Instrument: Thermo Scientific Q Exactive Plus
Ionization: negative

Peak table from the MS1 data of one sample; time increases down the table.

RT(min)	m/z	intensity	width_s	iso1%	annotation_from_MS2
13.11	391.285	4.8e6	3	26
13.11	389.270	1.9e6	3	27
13.13	535.310	1.6e7	5	34
13.13	533.120	3.5e6	3	18
13.14	112.986	2.7e6	13	-
13.15	415.281	4.4e6	3	22	C21H39N2O6-
13.19	265.148	4.1e6	4	12
13.20	597.132	3.0e6	3	-
13.21	481.353	1.8e6	4	33
13.21	309.153	1.2e6	3	17
13.22	347.223	5.0e6	3	23
13.23	112.986	2.9e6	4	-
13.23	449.327	1.8e6	3	30
13.23	495.332	1.4e6	3	28	C28H47O7-
13.26	661.145	1.5e6	2	23
13.29	112.986	3.0e6	3	-
13.30	452.278	1.7e6	3	23	LPE 16:0, C21H44NO7P [M-H]-
13.32	271.228	3.6e6	2	17	C16H31O3-
13.34	597.133	3.5e6	5	21
13.34	116.928	2.1e6	3	-
13.37	112.986	3.1e6	5	-
13.39	661.145	2.8e6	5	23
13.41	429.297	3.9e6	3	23	C22H41N2O6-
13.46	124.002	1.2e6	6	3
13.47	233.155	4.0e6	2	16
13.47	725.157	1.4e6	4	25
13.58	297.243	2.3e6	4	20
13.62	112.986	3.6e6	13	-
13.72	299.165	2.1e6	3	21	C19H23O3-
13.83	257.212	1.2e6	2	15
13.86	347.171	1.2e7	3	22	C16H27O8-
13.86	250.145	3.6e6	3	15
13.86	386.182	1.6e6	3	21
13.89	475.343	1.2e6	3	32	C29H47O5-
13.91	112.986	4.0e6	41	-
13.94	299.259	1.3e8	3	20
13.94	599.525	3.7e6	3	40	C36H71O6-
13.94	367.246	3.6e6	4	21
13.94	116.928	2.9e6	36	-
13.94	335.236	2.1e6	3	19
